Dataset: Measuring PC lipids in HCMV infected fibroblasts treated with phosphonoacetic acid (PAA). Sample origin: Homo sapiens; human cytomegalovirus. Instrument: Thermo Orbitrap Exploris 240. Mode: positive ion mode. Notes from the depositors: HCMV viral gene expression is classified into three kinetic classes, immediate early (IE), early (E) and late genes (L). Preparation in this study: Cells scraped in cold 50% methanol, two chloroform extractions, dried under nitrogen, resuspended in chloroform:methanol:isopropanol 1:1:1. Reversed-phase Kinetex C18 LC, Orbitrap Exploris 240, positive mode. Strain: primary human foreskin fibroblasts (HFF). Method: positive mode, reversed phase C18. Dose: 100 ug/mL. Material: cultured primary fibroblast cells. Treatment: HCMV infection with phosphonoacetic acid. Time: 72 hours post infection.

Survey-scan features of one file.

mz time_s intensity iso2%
891.6801 435 7.0e5 -
704.5571 435 6.7e5 -
1532.0740 435 5.9e5 -
1556.0882 436 6.5e5 -
1578.0682 436 4.8e5 -
760.2204 437 4.5e5 -
1106.7566 438 7.5e5 -
1567.1508 438 7.3e5 -
803.5422 438 6.9e5 -
684.2029 438 4.2e5 -
854.5673 438 3.3e5 -
765.5238 440 6.6e5 -
1547.0926 440 4.7e5 -
1128.7370 440 4.5e5 -
904.5278 440 4.5e5 -
558.4727 440 7.5e5 -
225.1962 440 7.3e5 -
714.5420 440 5.8e5 -
828.5154 440 4.3e5 -
436.3247 440 3.3e5 -
730.5742 442 7.6e5 -
506.3838 443 7.9e5 -
934.6378 443 7.8e5 -
822.5409 443 6.9e5 -
862.5566 443 5.8e5 -
828.5754 444 6.3e5 -
825.6489 445 7.2e5 -
1533.1052 445 6.1e5 -
858.6007 445 5.1e5 -
816.6058 445 4.8e5 -
811.6325 445 4.8e5 -
371.3156 445 4.7e5 -
1506.0824 446 7.7e5 -
685.4354 447 8.3e5 -
795.5705 447 8.2e5 -
828.6225 447 7.1e5 -
740.5558 448 6.6e5 -
712.5280 449 8.2e5 -
747.5994 451 6.0e5 -
528.3079 453 6.4e5 -
257.2669 455 7.0e5 -
861.6194 456 8.4e5 -
730.5737 458 6.4e5 -
454.2929 458 5.8e5 -
707.5419 460 6.3e5 -
564.4697 461 8.3e5 -
807.5712 461 7.3e5 -
1537.1329 462 4.6e5 -
1510.1171 463 7.2e5 -
559.5172 463 4.9e5 -
778.6200 463 4.3e5 -
1513.1390 464 7.4e5 -
803.6638 464 7.0e5 -
1487.1229 464 6.3e5 -
285.2980 464 4.4e5 -
820.5843 465 6.4e5 -
746.5068 465 5.8e5 -
526.2921 466 3.7e5 -
919.5444 467 4.3e5 -
760.2215 467 3.8e5 -
1538.1499 468 5.6e5 -
790.5130 468 3.9e5 -
685.2033 468 3.0e5 -
624.7657 468 2.1e5 -
782.6502 469 8.1e5 -
858.5986 469 6.7e5 -
796.5237 469 6.0e5 -
1536.1275 469 3.1e5 -
783.6077 470 5.6e5 -
821.5911 470 4.0e5 -
970.5728 470 3.3e5 -
816.5500 471 7.8e5 -
813.5490 471 5.5e5 -
743.5762 471 4.6e5 -
781.6197 471 4.1e5 -
586.5036 472 8.1e5 -
759.2221 472 3.8e5 -
829.6789 472 2.9e5 -
815.6597 472 2.4e5 -
656.5825 472 2.3e5 -
853.6798 473 4.5e5 -
629.5515 473 4.1e5 -
1578.1419 473 3.4e5 -
704.5794 473 3.1e5 -
839.6643 473 2.4e5 -
834.2408 473 2.1e5 -
1524.1315 474 8.2e5 -
1522.1150 474 7.0e5 -
1144.7693 474 6.4e5 -
969.7040 474 6.3e5 -
805.6421 474 6.3e5 -
822.6589 474 4.8e5 -
1160.8003 474 4.1e5 -
808.5263 474 4.1e5 -
814.5328 474 3.6e5 -
857.6752 474 3.4e5 -
1520.0997 474 3.1e5 -
1552.1239 474 3.0e5 -
866.5890 474 2.4e5 -
1536.1078 475 5.5e5 -
1530.1357 475 4.8e5 -
1582.1749 475 4.8e5 -
1122.7877 475 4.6e5 -
1533.1658 475 4.5e5 -
1566.1509 475 4.5e5 -
1548.1317 475 4.0e5 -
731.5751 475 3.2e5 -
1474.1215 475 3.0e5 -
1528.1281 475 2.7e5 -
790.5325 476 8.2e5 -
819.6590 476 6.8e5 -
1558.1805 476 5.4e5 -
1564.1307 476 4.2e5 -
1555.1463 476 3.4e5 -
495.4141 476 2.3e5 -
642.6028 477 6.4e5 -
523.4716 477 3.5e5 -
436.3248 477 3.2e5 -
1526.1411 477 2.6e5 -
717.5622 478 6.6e5 -
1031.8086 478 4.9e5 -
1011.6941 478 4.2e5 -
1148.8026 478 2.7e5 -
819.6052 479 4.2e5 -
610.6242 479 3.3e5 -
850.6314 479 7.6e5 -
904.5621 479 3.5e5 -
873.7046 479 3.2e5 -
970.5726 480 3.7e5 -
969.6265 480 3.5e5 -
1574.2080 480 3.4e5 -
850.5729 481 4.5e5 -
816.5469 481 3.0e5 -
744.5595 481 2.6e5 -
811.1004 482 7.5e5 -
804.5899 482 5.3e5 -
962.5459 482 4.9e5 -
889.7362 482 4.3e5 -
818.6464 482 3.5e5 -
216.1957 482 1.9e5 -
1600.2189 483 7.0e5 -
800.1083 483 6.5e5 -
762.5288 483 5.0e5 -
831.6957 483 4.4e5 -
888.6483 483 4.0e5 -
237.1638 483 3.3e5 -
1082.5488 483 3.0e5 -
843.5936 483 2.5e5 -
256.0461 483 2.2e5 -
452.3641 484 8.2e5 -
626.5714 484 7.3e5 -
895.5763 484 6.9e5 -
773.6525 484 5.5e5 -
568.5663 484 5.4e5 -
589.4800 484 4.8e5 -
849.6258 484 4.8e5 -
861.6172 484 4.7e5 -
1542.1850 484 4.5e5 -
1599.2089 484 4.3e5 -
1564.1655 484 4.0e5 -
640.5868 484 3.9e5 -
654.6028 484 3.2e5 -
819.5171 484 3.0e5 -
578.4419 484 2.1e5 -
504.3081 485 4.8e5 -
480.3084 486 6.0e5 -
972.5877 486 5.3e5 -
549.4880 486 2.7e5 -
823.6045 487 5.5e5 -
668.6186 487 5.2e5 -
704.5580 487 4.1e5 -
490.3895 487 3.0e5 -
219.1744 487 3.0e5 -
813.5473 487 2.9e5 -
730.5376 487 2.7e5 -
1174.7582 488 7.7e5 -
821.6519 488 7.1e5 -
530.3241 488 3.9e5 -
761.6226 489 5.6e5 -
852.5876 489 4.0e5 -
1184.7998 490 8.3e5 -
785.6254 490 4.2e5 -
838.6860 490 3.1e5 -
804.6045 491 7.6e5 -
871.6480 491 6.5e5 -
822.5793 491 6.2e5 -
792.5663 491 5.6e5 -
607.3901 491 5.5e5 -
694.4966 491 5.0e5 -
892.6564 491 4.9e5 -
816.6063 491 4.7e5 -
747.5759 491 3.9e5 -
870.6235 491 2.4e5 -
681.7060 492 7.2e5 -
774.5394 492 6.4e5 -
871.7656 492 5.1e5 -
886.7893 492 3.9e5 -
846.6224 493 5.7e5 -
681.6701 493 3.6e5 -
769.5543 494 3.6e5 -
694.6343 494 3.6e5 -
873.6416 494 3.4e5 -
733.5906 494 3.4e5 -
596.6083 494 1.9e5 -
644.5975 495 3.1e5 -
744.5538 495 1.8e5 -
296.3311 496 6.4e5 -
843.5673 496 2.5e5 -
872.6378 497 5.5e5 -
838.5590 497 2.0e5 -
800.5558 498 1.8e5 -
825.6843 499 6.0e5 -
778.5720 499 5.6e5 -
660.5560 499 4.7e5 -
682.6344 499 2.7e5 -
632.5978 500 3.2e5 -
945.6256 500 2.7e5 -
322.3468 500 2.0e5 -
702.6024 500 2.0e5 -
626.5863 500 1.6e5 -
745.7193 500 1.3e5 -
824.6148 500 6.7e5 -
796.5834 500 6.0e5 -
1012.7059 500 4.4e5 -
786.6344 500 3.7e5 -
1075.8705 500 3.7e5 -
636.5561 500 3.6e5 -
863.6340 500 2.9e5 -
785.6528 500 2.6e5 -
759.6073 500 2.1e5 -
550.4103 500 2.0e5 -
730.5382 500 1.7e5 -
678.6035 500 9.7e4 -
836.1683 501 6.5e5 -
507.3872 501 3.0e5 -
703.5745 501 2.8e5 -
735.5722 501 2.8e5 -
891.6682 501 2.7e5 -
933.6348 501 2.6e5 -
578.4411 501 2.0e5 -
720.6499 501 1.9e5 -
590.4778 501 9.8e4 -
576.5712 502 7.6e5 -
806.6062 502 6.8e5 -
903.6540 502 6.0e5 -
804.5465 502 5.8e5 -
1000.7650 502 4.9e5 -
614.5350 502 4.7e5 -
1107.6158 502 3.6e5 -
1023.7523 502 2.8e5 -
894.6226 502 2.6e5 -
1022.7477 502 2.5e5 -
656.5827 502 2.4e5 -
698.6288 502 2.0e5 -
823.1311 502 2.0e5 -
372.3190 502 1.3e5 -
920.6432 503 3.7e5 -
890.6625 503 2.9e5 -
828.5844 503 2.3e5 -
893.6248 503 1.9e5 -
862.6279 504 4.5e5 -
684.6139 504 2.1e5 -
202.1802 504 2.1e5 -
592.4568 504 2.0e5 -
490.3888 504 1.9e5 -
564.4253 504 1.8e5 -
798.6813 505 5.9e5 -
820.6625 505 5.0e5 -
904.1568 505 1.9e5 -
216.1958 505 1.9e5 -
998.6056 505 1.7e5 -
965.6249 505 1.6e5 -
811.6352 505 1.1e5 -
704.5780 505 1.1e5 -
591.4961 506 7.3e5 -
642.6028 506 5.6e5 -
551.5030 506 5.4e5 -
656.6189 506 5.0e5 -
313.2737 506 4.2e5 -
607.4697 506 2.8e5 -
1108.6184 506 2.7e5 -
532.3395 506 2.5e5 -
987.6151 506 2.2e5 -
888.6457 506 2.1e5 -
981.7734 506 1.9e5 -
422.3267 506 1.4e5 -
1243.5924 506 1.1e5 -
779.5558 506 9.4e4 -
721.7183 507 7.9e5 15
822.5983 507 6.4e5 -
430.2434 507 4.2e5 -
679.6706 507 3.3e5 -
693.6861 507 2.7e5 -
664.6346 507 2.0e5 -
840.5746 507 1.6e5 -
832.6206 507 1.3e5 -
695.7221 507 9.2e4 -
748.5884 507 9.1e4 -
824.6982 508 3.0e5 -
846.6793 508 2.7e5 -
699.2559 508 1.1e5 -
551.5507 509 5.4e5 -
642.5799 509 4.5e5 -
610.6246 509 2.9e5 -
283.2631 509 1.4e5 -
526.4312 509 1.3e5 -
658.5539 509 9.8e4 -
656.5433 509 8.7e4 -
707.7020 510 4.0e5 -
726.5024 510 1.2e5 -
692.6183 510 9.9e4 -
577.4211 510 8.8e4 -
804.5868 511 6.6e5 -
861.6811 511 2.7e5 -
816.5744 511 1.5e5 -
230.2114 511 1.3e5 -
962.5444 511 1.1e5 -
762.6347 511 8.3e4 -
682.6343 512 8.4e5 -
1164.8336 512 3.5e5 -
339.2894 512 3.2e5 -
1007.7883 512 2.9e5 -
827.6349 512 2.6e5 -
1186.8156 512 2.5e5 -
827.5725 512 2.0e5 -
732.5860 512 1.7e5 -
640.6626 512 1.3e5 -
338.2841 512 1.1e5 -
236.1727 512 7.2e4 -
577.5184 513 6.8e5 -
825.6552 513 6.7e5 -
633.4854 513 6.2e5 -
850.6323 513 5.1e5 -
808.6209 513 4.8e5 -
830.6024 513 1.8e5 -
595.5295 513 1.4e5 -
835.5274 513 1.2e5 -
974.6035 513 1.1e5 -
312.3261 513 9.8e4 -
226.1995 513 8.7e4 -
643.5491 513 7.4e4 -
690.6504 514 5.0e5 -
684.5694 514 3.9e5 -
1058.8725 514 2.8e5 -
820.5216 514 2.1e5 -
813.5448 514 2.0e5 -
778.5536 514 1.7e5 -
536.3707 514 1.3e5 -
553.5186 514 9.0e4 -
823.6669 515 3.3e5 -
686.2012 515 1.8e5 -
844.6067 515 1.5e5 -
704.5228 515 1.1e5 -
201.2043 516 1.1e5 -
618.5453 517 4.6e5 -
666.6390 517 3.7e5 -
361.2737 517 3.1e5 -
854.6632 517 2.9e5 -
608.5978 517 2.8e5 -
622.6132 517 2.7e5 -
802.5696 517 2.6e5 -
660.5919 517 2.3e5 -
849.6831 517 1.9e5 -
623.5007 517 1.5e5 -
590.5870 517 1.4e5 -
773.6527 517 1.3e5 -
918.6172 517 1.2e5 -
959.6403 517 1.2e5 -
836.5417 517 1.2e5 -
546.4519 517 9.8e4 -
601.5191 517 9.2e4 -
419.3160 517 7.0e4 -
780.5887 518 6.0e5 -
702.6390 518 1.6e5 -
848.6154 518 1.4e5 -
1091.6879 518 1.2e5 -
859.7267 518 8.6e4 -
643.5272 519 7.4e5 -
694.6345 519 6.1e5 -
970.6533 519 3.9e5 -
848.6530 519 2.9e5 -
710.7134 519 2.7e5 -
1224.9562 519 2.6e5 -
856.7352 519 2.5e5 -
659.5008 519 2.4e5 -
632.6336 519 2.4e5 -
1647.3719 519 2.2e5 -
761.6224 519 1.7e5 -
686.5716 519 1.7e5 -
650.6444 519 1.3e5 -
444.4047 519 8.7e4 -
730.5384 519 7.9e4 -
566.8882 519 7.5e4 -
708.6499 520 5.1e5 -
778.5905 520 1.6e5 -
660.6139 520 1.1e5 -
804.5770 520 9.4e4 -
311.2344 520 8.3e4 -
985.6567 520 7.7e4 -
735.7341 521 7.0e5 -
